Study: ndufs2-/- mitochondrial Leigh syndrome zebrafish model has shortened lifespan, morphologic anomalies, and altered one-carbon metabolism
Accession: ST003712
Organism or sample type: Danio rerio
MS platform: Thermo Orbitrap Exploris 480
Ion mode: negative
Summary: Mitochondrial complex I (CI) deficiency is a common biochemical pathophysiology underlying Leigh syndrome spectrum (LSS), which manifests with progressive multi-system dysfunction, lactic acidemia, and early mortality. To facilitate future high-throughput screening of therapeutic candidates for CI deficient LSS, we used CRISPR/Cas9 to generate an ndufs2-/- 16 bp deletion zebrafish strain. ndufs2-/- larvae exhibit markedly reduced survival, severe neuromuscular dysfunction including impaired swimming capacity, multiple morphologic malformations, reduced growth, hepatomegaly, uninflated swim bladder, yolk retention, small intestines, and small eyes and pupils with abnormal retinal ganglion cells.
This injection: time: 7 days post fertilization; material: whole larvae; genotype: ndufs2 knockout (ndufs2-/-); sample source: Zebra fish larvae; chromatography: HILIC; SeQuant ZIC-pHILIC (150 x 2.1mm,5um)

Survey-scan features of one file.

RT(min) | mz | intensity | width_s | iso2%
6.81 | 281.113 | 1.8e5 | 11 | -
6.81 | 255.111 | 1.6e5 | 10 | -
6.81 | 344.061 | 1.6e5 | 11 | -
6.81 | 181.064 | 1.4e5 | 10 | -
6.81 | 283.079 | 1.4e5 | 14 | -
6.83 | 203.057 | 1.9e6 | 19 | -
6.83 | 137.036 | 1.9e6 | 14 | -
6.83 | 383.123 | 1.0e6 | 9 | -
6.83 | 399.097 | 8.7e5 | 9 | -
6.83 | 182.058 | 6.4e5 | 10 | -
6.83 | 163.041 | 4.8e5 | 11 | -
6.83 | 98.025 | 4.2e5 | 23 | -
6.83 | 191.057 | 3.7e5 | 16 | -
6.83 | 405.105 | 2.6e5 | 9 | -
6.83 | 331.067 | 1.9e5 | 11 | -
6.83 | 100.004 | 1.7e5 | 54 | -
6.86 | 112.052 | 2.0e6 | 19 | -
6.86 | 238.026 | 8.6e5 | 10 | -
6.86 | 202.049 | 4.1e5 | 11 | -
6.86 | 218.023 | 2.3e5 | 14 | -
6.86 | 93.046 | 2.1e5 | 14 | -
6.86 | 265.045 | 1.8e5 | 10 | -
6.86 | 215.068 | 1.8e5 | 11 | -
6.86 | 344.073 | 1.5e5 | 11 | -
6.88 | 278.046 | 1.5e6 | 9 | -
6.88 | 204.088 | 1.1e6 | 9 | -
6.88 | 175.025 | 3.8e5 | 14 | -
6.88 | 176.057 | 3.7e5 | 11 | -
6.88 | 272.055 | 3.2e5 | 16 | -
6.88 | 254.000 | 2.6e5 | 13 | -
6.88 | 284.052 | 1.7e5 | 14 | -
6.88 | 240.065 | 1.5e5 | 7 | -
6.90 | 199.038 | 1.1e6 | 10 | -
6.90 | 173.010 | 1.0e6 | 31 | -
6.90 | 251.035 | 2.5e5 | 9 | -
6.90 | 236.005 | 1.9e5 | 23 | -
6.93 | 100.041 | 6.3e5 | 16 | -
6.93 | 129.014 | 3.4e5 | 51 | -
6.93 | 159.078 | 2.4e5 | 10 | -
6.93 | 268.095 | 2.1e5 | 9 | -
6.93 | 225.100 | 1.6e5 | 7 | -
6.95 | 203.020 | 6.7e5 | 13 | -
6.95 | 190.073 | 6.6e5 | 10 | -
6.95 | 285.272 | 2.1e5 | 7 | -
6.95 | 228.050 | 1.5e5 | 9 | -
6.97 | 214.066 | 8.3e5 | 10 | -
6.97 | 320.063 | 4.4e5 | 11 | -
6.97 | 204.005 | 2.9e5 | 7 | -
6.97 | 308.100 | 1.9e5 | 10 | -
6.97 | 231.024 | 1.9e5 | 19 | -
6.97 | 184.060 | 1.7e5 | 13 | -
6.97 | 433.195 | 1.7e5 | 7 | -
6.97 | 111.057 | 1.6e5 | 9 | -
7.00 | 211.029 | 1.9e6 | 10 | -
7.00 | 208.935 | 5.3e5 | 17 | -
7.00 | 168.078 | 5.1e5 | 10 | -
7.00 | 293.115 | 4.4e5 | 13 | -
7.00 | 342.168 | 2.3e5 | 9 | -
7.00 | 220.083 | 2.3e5 | 17 | -
7.00 | 279.010 | 1.5e5 | 9 | -
7.00 | 297.046 | 1.4e5 | 14 | -
7.02 | 172.958 | 1.1e6 | 39 | -
7.02 | 254.016 | 1.0e6 | 20 | -
7.02 | 152.996 | 6.2e5 | 11 | -
7.02 | 338.110 | 4.2e5 | 9 | -
7.02 | 233.031 | 3.0e5 | 43 | -
7.02 | 192.088 | 2.9e5 | 10 | -
7.02 | 82.030 | 2.3e5 | 13 | -
7.02 | 300.040 | 2.1e5 | 16 | -
7.02 | 244.068 | 1.9e5 | 13 | -
7.02 | 210.014 | 1.7e5 | 13 | -
7.02 | 246.110 | 1.6e5 | 9 | -
7.02 | 196.048 | 1.5e5 | 11 | -
7.05 | 181.072 | 1.1e6 | 10 | -
7.05 | 217.049 | 8.7e5 | 9 | -
7.05 | 205.084 | 3.1e5 | 9 | -
7.05 | 219.046 | 3.1e5 | 10 | -
7.05 | 253.051 | 1.9e5 | 11 | -
7.05 | 232.083 | 1.8e5 | 37 | -
7.05 | 116.973 | 1.6e5 | 37 | -
7.07 | 173.094 | 1.7e6 | 9 | -
7.07 | 310.098 | 1.2e6 | 9 | -
7.07 | 315.070 | 7.5e5 | 17 | -
7.07 | 201.041 | 6.7e5 | 13 | -
7.07 | 234.063 | 5.4e5 | 9 | -
7.07 | 279.099 | 4.0e5 | 10 | -
7.07 | 330.061 | 2.9e5 | 10 | -
7.07 | 403.074 | 2.2e5 | 9 | -
7.07 | 206.068 | 2.1e5 | 10 | -
7.07 | 221.067 | 1.9e5 | 24 | -
7.07 | 455.099 | 1.5e5 | 9 | -
7.07 | 241.095 | 1.5e5 | 6 | -
7.07 | 216.100 | 1.4e5 | 23 | -
7.09 | 171.067 | 1.7e6 | 11 | 26
7.09 | 111.020 | 4.6e5 | 26 | -
7.09 | 132.031 | 3.8e5 | 14 | -
7.09 | 369.103 | 2.8e5 | 4 | -
7.12 | 310.033 | 1.1e6 | 11 | -
7.12 | 302.137 | 3.2e5 | 10 | -
7.12 | 360.178 | 2.0e5 | 7 | -
7.14 | 103.040 | 1.5e6 | 11 | -
7.14 | 287.126 | 1.2e6 | 11 | -
7.14 | 347.074 | 6.9e5 | 10 | -
7.14 | 369.103 | 6.5e5 | 7 | -
7.14 | 278.089 | 2.3e5 | 7 | -
7.14 | 114.937 | 2.0e5 | 64 | -
7.14 | 385.077 | 1.8e5 | 7 | -
7.14 | 796.194 | 1.6e5 | 6 | -
7.17 | 253.072 | 1.9e6 | 9 | -
7.17 | 105.020 | 1.8e6 | 14 | -
7.17 | 448.121 | 1.6e6 | 9 | -
7.17 | 426.139 | 1.6e6 | 10 | -
7.17 | 543.112 | 1.1e6 | 10 | -
7.17 | 181.029 | 7.3e5 | 10 | -
7.17 | 175.073 | 6.9e5 | 9 | -
7.17 | 207.040 | 6.5e5 | 11 | -
7.17 | 365.084 | 4.6e5 | 10 | -
7.17 | 192.052 | 4.3e5 | 10 | -
7.17 | 723.185 | 4.3e5 | 9 | -
7.17 | 195.039 | 4.0e5 | 10 | -
7.17 | 464.095 | 3.8e5 | 9 | -
7.17 | 739.159 | 3.5e5 | 9 | -
7.17 | 217.109 | 3.3e5 | 10 | -
7.17 | 101.072 | 2.8e5 | 10 | -
7.17 | 129.067 | 2.6e5 | 11 | -
7.17 | 157.062 | 2.1e5 | 41 | -
7.17 | 170.997 | 2.1e5 | 24 | -
7.17 | 341.220 | 1.9e5 | 10 | -
7.17 | 780.220 | 1.9e5 | 9 | -
7.17 | 272.983 | 1.8e5 | 10 | -
7.17 | 406.110 | 1.7e5 | 9 | -
7.17 | 305.082 | 1.7e5 | 11 | -
7.17 | 356.048 | 1.6e5 | 10 | -
7.17 | 233.013 | 1.5e5 | 13 | -
7.19 | 131.047 | 2.2e6 | 10 | -
7.19 | 145.062 | 1.1e6 | 14 | -
7.19 | 334.078 | 1.0e6 | 14 | -
7.19 | 236.053 | 1.0e6 | 11 | -
7.19 | 212.024 | 6.0e5 | 11 | -
7.19 | 265.149 | 5.6e5 | 20 | -
7.19 | 802.202 | 5.1e5 | 10 | -
7.19 | 180.088 | 4.7e5 | 13 | -
7.19 | 818.176 | 4.0e5 | 10 | -
7.19 | 413.142 | 3.6e5 | 9 | -
7.19 | 109.041 | 3.0e5 | 30 | -
7.19 | 350.051 | 2.9e5 | 13 | -
7.19 | 325.185 | 2.4e5 | 23 | -
7.19 | 156.002 | 2.4e5 | 26 | -
7.19 | 353.121 | 2.3e5 | 7 | -
7.19 | 271.034 | 2.2e5 | 10 | -
7.19 | 114.020 | 1.7e5 | 44 | -
7.19 | 239.060 | 1.7e5 | 13 | -
7.19 | 226.040 | 1.6e5 | 11 | -
7.21 | 784.152 | 1.3e6 | 11 | -
7.21 | 254.981 | 8.3e5 | 10 | -
7.21 | 275.055 | 7.5e5 | 21 | -
7.21 | 173.060 | 6.7e5 | 14 | -
7.21 | 252.079 | 6.6e5 | 14 | -
7.21 | 456.211 | 5.1e5 | 13 | -
7.21 | 348.088 | 4.4e5 | 16 | -
7.21 | 200.024 | 4.3e5 | 10 | -
7.21 | 506.153 | 3.7e5 | 11 | -
7.21 | 293.177 | 3.4e5 | 71 | -
7.21 | 221.082 | 2.7e5 | 14 | -
7.21 | 252.067 | 1.8e5 | 11 | -
7.21 | 139.985 | 1.7e5 | 11 | -
7.24 | 252.983 | 7.1e5 | 9 | -
7.24 | 383.115 | 5.8e5 | 13 | -
7.24 | 80.917 | 5.8e5 | 10 | -
7.24 | 164.039 | 5.5e5 | 11 | -
7.24 | 270.946 | 4.3e5 | 9 | -
7.24 | 231.016 | 3.9e5 | 14 | -
7.24 | 272.944 | 3.6e5 | 6 | -
7.24 | 601.071 | 2.5e5 | 7 | -
7.24 | 585.097 | 2.3e5 | 6 | -
7.24 | 391.572 | 2.0e5 | 9 | -
7.24 | 260.981 | 1.5e5 | 6 | -
7.24 | 160.028 | 1.5e5 | 10 | -
7.26 | 310.033 | 1.7e6 | 6 | 32
7.26 | 189.041 | 6.3e5 | 9 | -
7.26 | 94.981 | 5.0e5 | 21 | -
7.26 | 332.001 | 4.6e5 | 7 | -
7.26 | 326.007 | 4.6e5 | 13 | -
7.26 | 333.999 | 4.0e5 | 7 | -
7.26 | 328.004 | 1.6e5 | 13 | -
7.29 | 208.935 | 1.4e6 | 6 | -
7.29 | 288.051 | 1.1e6 | 9 | -
7.29 | 210.932 | 5.1e5 | 6 | -
7.29 | 250.059 | 5.0e5 | 9 | -
7.29 | 432.138 | 4.6e5 | 7 | -
7.29 | 290.048 | 4.0e5 | 7 | -
7.29 | 283.069 | 2.6e5 | 6 | -
7.29 | 388.112 | 2.5e5 | 6 | -
7.29 | 318.097 | 2.1e5 | 11 | -
7.29 | 222.135 | 1.9e5 | 9 | -
7.29 | 327.182 | 1.8e5 | 23 | -
7.29 | 459.140 | 1.5e5 | 6 | -
7.29 | 283.030 | 1.5e5 | 11 | -
7.31 | 273.110 | 2.1e6 | 7 | -
7.31 | 275.054 | 1.9e6 | 9 | 34
7.31 | 307.120 | 1.4e6 | 7 | -
7.31 | 196.073 | 1.4e6 | 10 | -
7.31 | 249.127 | 8.0e5 | 7 | -
7.31 | 301.058 | 7.3e5 | 6 | -
7.31 | 367.106 | 7.2e5 | 7 | -
7.31 | 154.026 | 7.2e5 | 6 | -
7.31 | 174.041 | 7.1e5 | 10 | -
7.31 | 92.928 | 6.8e5 | 11 | -
7.31 | 263.094 | 6.5e5 | 9 | -
7.31 | 211.084 | 6.4e5 | 6 | -
7.31 | 197.046 | 6.3e5 | 10 | -
7.31 | 309.120 | 6.0e5 | 7 | -
7.31 | 226.013 | 5.1e5 | 17 | -
7.31 | 330.060 | 4.8e5 | 9 | -
7.31 | 323.080 | 4.5e5 | 7 | -
7.31 | 108.902 | 4.0e5 | 7 | -
7.31 | 368.137 | 4.0e5 | 9 | -
7.31 | 161.057 | 3.3e5 | 9 | -
7.31 | 151.040 | 2.9e5 | 14 | -
7.31 | 370.137 | 2.8e5 | 7 | -
7.31 | 232.094 | 2.5e5 | 20 | -
7.31 | 246.099 | 2.5e5 | 9 | -
7.31 | 317.032 | 2.4e5 | 6 | -
7.31 | 156.999 | 2.1e5 | 29 | -
7.31 | 316.152 | 2.0e5 | 9 | -
7.31 | 262.094 | 2.0e5 | 13 | -
7.31 | 235.094 | 2.0e5 | 6 | -
7.31 | 224.041 | 1.9e5 | 9 | -
7.31 | 366.109 | 1.8e5 | 6 | -
7.31 | 202.084 | 1.8e5 | 7 | -
7.31 | 266.104 | 1.7e5 | 7 | -
7.31 | 298.248 | 1.6e5 | 56 | -
7.33 | 161.046 | 9.8e5 | 13 | -
7.33 | 287.053 | 5.1e5 | 9 | -
7.33 | 94.925 | 4.4e5 | 9 | -
7.33 | 242.080 | 3.5e5 | 4 | -
7.33 | 206.031 | 3.2e5 | 11 | -
7.33 | 232.065 | 2.8e5 | 7 | -
7.33 | 233.078 | 2.6e5 | 6 | -
7.33 | 248.946 | 2.4e5 | 6 | -
7.33 | 895.320 | 2.3e5 | 8 | -
7.33 | 239.078 | 2.2e5 | 20 | -
7.33 | 116.973 | 2.0e5 | 6 | -
7.33 | 164.076 | 1.7e5 | 7 | -
7.33 | 413.103 | 1.6e5 | 7 | -
7.33 | 163.025 | 1.5e5 | 13 | -
7.36 | 303.059 | 1.5e6 | 10 | -
7.36 | 188.021 | 9.2e5 | 13 | -
7.36 | 205.036 | 8.7e5 | 10 | -
7.36 | 210.983 | 8.4e5 | 14 | -
7.36 | 149.072 | 4.5e5 | 10 | -
7.36 | 230.017 | 4.2e5 | 7 | -
7.36 | 112.988 | 4.1e5 | 19 | -
7.36 | 203.995 | 3.6e5 | 16 | -
7.36 | 154.088 | 2.3e5 | 14 | -
7.36 | 199.171 | 1.6e5 | 41 | -
7.38 | 118.051 | 2.2e6 | 4 | -
7.38 | 245.044 | 2.1e6 | 6 | -
7.38 | 202.998 | 1.5e6 | 10 | -
7.38 | 224.980 | 1.1e6 | 16 | -
7.38 | 238.094 | 6.1e5 | 8 | -
7.38 | 279.005 | 5.0e5 | 13 | -
7.38 | 310.079 | 3.9e5 | 10 | -
7.38 | 204.995 | 3.7e5 | 10 | -
7.38 | 209.990 | 2.8e5 | 11 | -
7.38 | 144.031 | 2.3e5 | 13 | -
7.38 | 209.031 | 2.2e5 | 13 | -
7.38 | 136.991 | 2.0e5 | 10 | -
7.38 | 228.010 | 1.8e5 | 53 | -
7.38 | 138.020 | 1.6e5 | 13 | -
7.40 | 690.318 | 1.7e6 | 7 | 31
7.40 | 124.016 | 1.4e6 | 10 | -
7.40 | 191.068 | 1.0e6 | 11 | -
7.40 | 165.006 | 8.1e5 | 9 | -
7.40 | 413.072 | 5.9e5 | 9 | -
7.40 | 283.114 | 5.6e5 | 9 | -
7.40 | 465.137 | 4.8e5 | 11 | -
7.40 | 212.066 | 4.4e5 | 11 | -
7.40 | 190.018 | 4.0e5 | 11 | -
7.40 | 120.067 | 3.2e5 | 24 | -
7.40 | 178.072 | 2.8e5 | 10 | -
7.40 | 822.370 | 2.5e5 | 6 | -
7.40 | 221.025 | 1.7e5 | 34 | -
7.40 | 83.763 | 1.5e5 | 6 | -
7.43 | 167.025 | 2.2e6 | 7 | 27
7.43 | 99.009 | 2.0e6 | 13 | -
7.43 | 163.073 | 1.9e6 | 13 | -
7.43 | 149.046 | 1.7e6 | 9 | -
7.43 | 261.132 | 1.5e6 | 7 | -
7.43 | 189.088 | 1.0e6 | 10 | -
7.43 | 559.248 | 8.8e5 | 7 | -
7.43 | 387.166 | 8.3e5 | 7 | -
7.43 | 299.106 | 8.1e5 | 10 | -
7.43 | 131.060 | 5.5e5 | 11 | -
7.43 | 167.027 | 5.3e5 | 10 | -
7.43 | 320.073 | 4.2e5 | 10 | -
7.43 | 96.021 | 4.1e5 | 10 | -
7.43 | 167.028 | 3.9e5 | 10 | -
7.43 | 1083.527 | 3.1e5 | 6 | -
7.43 | 137.036 | 2.8e5 | 6 | -
7.43 | 177.041 | 2.0e5 | 39 | -
7.43 | 333.070 | 1.9e5 | 9 | -
7.45 | 316.117 | 1.9e6 | 7 | -
7.45 | 292.073 | 1.6e6 | 11 | -
7.45 | 294.070 | 6.1e5 | 7 | -
7.45 | 239.115 | 5.4e5 | 9 | -
7.45 | 424.125 | 4.8e5 | 7 | -
7.45 | 217.120 | 4.3e5 | 7 | -
7.45 | 299.102 | 4.3e5 | 6 | -
7.45 | 359.048 | 2.6e5 | 13 | -
7.45 | 182.032 | 2.6e5 | 9 | -
7.45 | 561.245 | 2.5e5 | 9 | -
7.45 | 133.015 | 2.1e5 | 20 | -
7.47 | 331.120 | 1.7e6 | 13 | 57
7.47 | 357.032 | 1.6e6 | 11 | -
7.47 | 371.085 | 1.1e6 | 9 | -
7.47 | 167.025 | 1.0e6 | 6 | -
7.47 | 167.026 | 8.0e5 | 10 | -
7.47 | 373.006 | 4.0e5 | 11 | -
7.47 | 89.038 | 3.1e5 | 13 | -
7.47 | 146.063 | 2.5e5 | 14 | -
7.47 | 86.025 | 1.7e5 | 13 | -
7.50 | 391.106 | 1.3e6 | 10 | -
7.50 | 346.083 | 6.5e5 | 7 | -
7.50 | 187.025 | 5.0e5 | 14 | -
7.50 | 226.977 | 4.6e5 | 11 | -
7.50 | 322.091 | 3.8e5 | 9 | -
7.52 | 346.066 | 2.0e6 | 9 | -
7.52 | 155.060 | 1.4e6 | 10 | -
7.52 | 100.012 | 8.0e5 | 6 | -
7.52 | 226.777 | 7.7e5 | 17 | -
7.52 | 241.030 | 6.4e5 | 13 | -
7.52 | 329.104 | 5.7e5 | 12 | -
7.52 | 190.039 | 5.6e5 | 11 | -
7.52 | 407.120 | 5.3e5 | 10 | -
7.52 | 80.965 | 3.8e5 | 7 | -
7.52 | 103.777 | 2.4e5 | 11 | -
7.55 | 97.030 | 2.2e6 | 11 | -
7.55 | 261.015 | 1.9e6 | 9 | -
7.55 | 87.009 | 1.7e6 | 12 | -
7.55 | 145.051 | 1.2e6 | 13 | -
7.55 | 137.036 | 1.1e6 | 10 | -
7.55 | 212.021 | 1.0e6 | 6 | -
7.55 | 170.022 | 9.2e5 | 13 | -
7.55 | 126.031 | 7.6e5 | 76 | -
7.55 | 136.052 | 7.1e5 | 9 | -
7.55 | 248.974 | 6.9e5 | 71 | -
7.55 | 139.004 | 6.8e5 | 6 | -
7.55 | 126.032 | 6.7e5 | 7 | -
7.55 | 249.059 | 6.7e5 | 13 | -
7.55 | 87.045 | 6.1e5 | 14 | -
7.55 | 96.993 | 5.9e5 | 9 | -
7.55 | 365.052 | 5.7e5 | 13 | -
7.55 | 450.077 | 5.6e5 | 13 | -
7.55 | 263.023 | 5.5e5 | 10 | -
7.55 | 276.989 | 5.4e5 | 10 | -
7.55 | 552.140 | 5.3e5 | 6 | -
7.55 | 93.046 | 5.2e5 | 10 | -
7.55 | 429.102 | 5.1e5 | 6 | -
7.55 | 364.071 | 4.5e5 | 9 | -
7.55 | 270.110 | 4.1e5 | 13 | -
7.55 | 157.051 | 3.9e5 | 17 | -
7.55 | 104.035 | 3.1e5 | 11 | -
7.55 | 257.240 | 2.7e5 | 26 | -
7.55 | 110.036 | 2.0e5 | 50 | -
7.55 | 108.057 | 2.0e5 | 10 | -
7.57 | 203.049 | 2.0e6 | 13 | -
7.57 | 274.070 | 1.4e6 | 7 | -
7.57 | 85.030 | 1.2e6 | 13 | -
7.57 | 95.014 | 8.8e5 | 10 | -
7.57 | 123.009 | 8.8e5 | 7 | -
7.57 | 143.035 | 8.5e5 | 12 | -
7.57 | 173.046 | 8.1e5 | 14 | -
7.57 | 214.014 | 7.5e5 | 9 | -
7.57 | 125.025 | 7.0e5 | 13 | -
7.57 | 1059.044 | 5.4e5 | 23 | -
7.57 | 116.036 | 5.4e5 | 19 | -
7.57 | 263.012 | 5.3e5 | 7 | -
7.57 | 199.025 | 4.8e5 | 16 | -
7.57 | 179.034 | 4.7e5 | 14 | -
7.57 | 110.976 | 4.7e5 | 10 | -
7.57 | 382.101 | 4.0e5 | 12 | -
7.57 | 113.000 | 3.7e5 | 93 | -
7.59 | 96.970 | 2.2e6 | 23 | -
7.59 | 239.033 | 2.0e6 | 13 | -
7.59 | 167.035 | 1.9e6 | 16 | -
7.59 | 113.025 | 1.8e6 | 11 | -
7.59 | 140.012 | 1.5e6 | 11 | -
7.59 | 527.054 | 1.2e6 | 9 | -
7.59 | 203.260 | 9.3e5 | 9 | -
7.59 | 251.055 | 8.8e5 | 10 | -
7.59 | 181.966 | 8.7e5 | 17 | -
7.59 | 183.030 | 7.7e5 | 14 | -
7.59 | 115.004 | 7.3e5 | 11 | -
7.59 | 152.012 | 5.9e5 | 10 | -
7.59 | 202.853 | 5.7e5 | 7 | -
7.59 | 381.111 | 4.9e5 | 6 | -
7.59 | 172.098 | 4.5e5 | 9 | -
7.59 | 139.040 | 3.7e5 | 13 | -
7.59 | 367.047 | 3.2e5 | 14 | -
